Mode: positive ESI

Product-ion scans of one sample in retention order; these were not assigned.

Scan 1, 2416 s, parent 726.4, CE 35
strong (>30%): 609.2 608.5 628.5 627.5 613.4
medium (5-30%): 698.5 545.9 595.4 710.0 569.2 708.0 685.8 432.2 639.3 305.4 626.8 396.3 367.3 675.1 579.0 683.0 412.3
weak (<5%): 508.9 406.4 708.8 656.9 352.2 646.3

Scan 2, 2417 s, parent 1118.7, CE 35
strong (>30%): 775.6 795.4 909.2 607.1 500.5 1101.8
medium (5-30%): 1008.7 650.7 666.5 665.3

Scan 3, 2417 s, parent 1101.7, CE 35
strong (>30%): 665.2
medium (5-30%): 1083.6 647.3 1043.4 485.3 607.4 892.4 891.4 486.4 339.2
weak (<5%): 970.5 988.6 1073.6 504.2 745.3 391.3 619.4 712.5 632.3

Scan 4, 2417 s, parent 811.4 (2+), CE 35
strong (>30%): 736.6 680.5
medium (5-30%): 679.9 737.5 788.5 1165.5 1164.5 723.0 787.8 793.3 1065.5 666.6 1222.6 794.1 1221.6 722.4
weak (<5%): 727.6 802.1 1066.6 665.8 1166.5 994.4 308.2 1223.7 728.4 995.4

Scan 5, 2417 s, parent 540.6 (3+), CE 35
strong (>30%): 523.1 522.1 509.4 482.7 439.7 433.5 438.6
medium (5-30%): 838.4 227.1 736.4 422.3 578.7 1066.0 481.8 421.5 407.2 357.1 449.9 476.4 333.3 486.2 327.2 283.0 520.5

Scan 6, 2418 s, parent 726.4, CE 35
strong (>30%): 609.3 608.4 708.2 707.3 218.3
medium (5-30%): 698.2 501.0 627.4 668.6 670.6 257.7 709.0 613.6 446.4 545.5 685.2 399.1 328.0 440.7 689.6 479.8 445.0 600.1 360.5 310.2 611.6
weak (<5%): 483.3 667.5

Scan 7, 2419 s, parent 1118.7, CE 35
strong (>30%): 1061.8 1100.5 666.4 722.5
medium (5-30%): 723.3 530.5

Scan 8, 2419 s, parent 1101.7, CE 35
strong (>30%): 665.3 1083.5 647.3
medium (5-30%): 485.3 1043.4 607.3 891.3 486.4 892.3 339.2
weak (<5%): 504.3 970.5 1073.5 514.3 372.2 598.4 834.1 745.4 988.4 391.2 637.4

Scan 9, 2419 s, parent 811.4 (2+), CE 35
strong (>30%): 737.0 736.3 680.5 679.8
medium (5-30%): 1164.6 788.6 722.7 1165.6 787.8 793.3 665.9 666.5 1221.6 1065.5 794.1 1166.6 1066.5 801.7 1222.7 994.4
weak (<5%): 727.7 308.2 728.4 723.6 737.9 439.2 1223.5 995.4

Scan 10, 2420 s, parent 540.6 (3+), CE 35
strong (>30%): 412.8 384.1 736.6 232.0
medium (5-30%): 523.3 403.1 298.3 414.1 509.2 327.3 247.0 465.4 872.4
weak (<5%): 680.4

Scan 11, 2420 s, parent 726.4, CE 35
strong (>30%): 608.2 609.4
medium (5-30%): 707.5 627.6 680.4 694.3 614.2 438.5 415.0 597.7 365.2 464.1 484.9 628.7 563.1 517.5 651.0 516.0 683.5 682.3
weak (<5%): 673.6 525.4 388.3 439.4 356.1 389.5 506.1 702.8

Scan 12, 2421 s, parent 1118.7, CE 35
strong (>30%): 891.6 833.6 1091.9 706.6 1061.7 893.7 795.5
medium (5-30%): 1100.4

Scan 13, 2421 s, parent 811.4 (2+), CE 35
strong (>30%): 736.7 680.1
medium (5-30%): 788.2 737.5 1164.6 666.2 1165.6 722.7 681.0 794.1 1065.5 801.8 1066.5 793.2 727.9
weak (<5%): 1221.6 1222.7 1166.6 788.9 308.2 994.5 667.0 780.3

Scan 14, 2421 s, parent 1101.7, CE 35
strong (>30%): 665.2 1083.6
medium (5-30%): 647.4 1043.4 485.2 607.4 891.4 892.4 486.3 970.6
weak (<5%): 504.3 339.3 646.8 632.2 598.4 859.5 1073.5 514.2 988.5 391.3 833.4 357.3 745.4

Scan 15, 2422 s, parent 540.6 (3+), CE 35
strong (>30%): 736.8
medium (5-30%): 491.3 498.0
weak (<5%): 531.3 1066.5 1221.9 1031.8 510.0

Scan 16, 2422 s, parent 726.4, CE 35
strong (>30%): 609.3 608.2 708.3
medium (5-30%): 307.1 431.2 685.6 649.0 497.8 693.4 679.4 687.3 707.3 351.3 206.2 380.3 441.4 333.5 527.4 545.3 466.5 649.8 613.5 702.9 507.7 563.5 690.4 465.2 624.6

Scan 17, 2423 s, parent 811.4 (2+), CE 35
strong (>30%): 736.7 680.3
medium (5-30%): 737.5 788.2 1164.6 723.2 1165.6 666.2 681.1 1065.5 1166.7 679.7 1222.6 793.6 788.9 1066.6 1221.6
weak (<5%): 727.7 667.0 801.7 994.4 722.3 308.2 728.4 995.4 802.5 794.4 682.5

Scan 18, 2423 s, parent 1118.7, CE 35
strong (>30%): 570.2 990.8 1075.8 681.5
medium (5-30%): 1102.3 508.9

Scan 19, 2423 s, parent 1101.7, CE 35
strong (>30%): 665.3 1083.6
medium (5-30%): 647.4 485.3 1043.4 607.3 486.3 891.5 970.4 339.2 892.4 504.4
weak (<5%): 988.5 1073.5 598.3 372.1 637.3 514.4 875.5 536.1 745.3 391.1 632.3

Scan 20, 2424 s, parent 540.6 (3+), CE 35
strong (>30%): 523.2 510.3 380.9 504.3 736.4 512.4 547.5 466.2 625.7 854.4 373.1 159.1 498.7
medium (5-30%): 525.1 289.0 241.0 592.4 345.6 511.7 191.2 327.0 204.0

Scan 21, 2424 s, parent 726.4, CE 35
strong (>30%): 609.3 608.2 707.2 628.2 708.8 708.1
medium (5-30%): 703.2 627.5 405.2 449.3 689.6 333.3 447.3 611.8 500.6 527.8 328.4 648.5 584.9 680.4 474.0 646.1 565.4 591.7 662.2 334.5 445.3 664.5

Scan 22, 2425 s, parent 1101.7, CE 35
strong (>30%): 665.2 1083.5
medium (5-30%): 647.2 1043.5 485.3 607.3 891.5 486.3 892.4 970.4 339.1
weak (<5%): 745.4 391.3 504.2 859.4 514.3 598.3 1073.5 834.3 372.2 632.2 988.4

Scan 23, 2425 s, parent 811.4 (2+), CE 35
strong (>30%): 736.6 680.1
medium (5-30%): 737.5 788.1 1164.5 666.1 1165.6 723.1 681.0 1065.5 722.4 793.2 1221.6 789.1
weak (<5%): 794.0 1222.5 728.0 801.8 1166.5 667.0 1066.5 994.5 995.6 1223.5 308.2 439.1 456.3

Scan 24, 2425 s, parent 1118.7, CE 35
strong (>30%): 418.4 681.5 877.4 872.0 989.6 610.2 682.2 1061.0 1000.3 1102.7 810.4 986.6
medium (5-30%): 846.5

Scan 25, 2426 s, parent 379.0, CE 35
strong (>30%): 311.0 310.0

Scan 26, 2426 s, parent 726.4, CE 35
strong (>30%): 609.2 608.3
medium (5-30%): 685.3 627.0 543.5 658.3 628.5 690.7 635.0 655.6 632.2 480.5 666.9 342.2 523.5 453.3 306.5 595.0 633.0 709.4 596.5 399.0 334.8
weak (<5%): 698.9 266.3 622.3 426.1 607.5

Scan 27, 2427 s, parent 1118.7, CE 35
strong (>30%): 457.3 656.2 877.5 1091.4
medium (5-30%): 507.2 602.6 1031.6 1000.2 663.4 682.7

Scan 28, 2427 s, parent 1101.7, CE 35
strong (>30%): 665.2
medium (5-30%): 1083.5 647.3 485.3 1043.4 607.3 486.3 339.2 892.3 891.4 745.3
weak (<5%): 970.4 372.3 632.4 834.4 712.4 988.3 504.1 1073.6 357.0 637.5 514.2

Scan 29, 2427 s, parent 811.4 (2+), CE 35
strong (>30%): 736.7 680.6
medium (5-30%): 679.8 737.5 788.2 1165.6 1164.5 666.2 722.6 793.6 1065.5 1066.6 789.1
weak (<5%): 802.3 1221.6 723.5 1166.6 1222.6 994.4 727.9 308.2 792.8 667.0 794.5 801.6 671.6

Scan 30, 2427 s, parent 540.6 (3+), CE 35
strong (>30%): 453.6 523.4 497.2 432.5 345.5 512.5 427.3 505.9 495.1 327.1 447.3 232.4 378.3 238.1
medium (5-30%): 1164.7 235.3 522.2 736.5 405.9 810.4 276.3 473.3 169.2 337.1 409.2 494.2 499.0 372.3
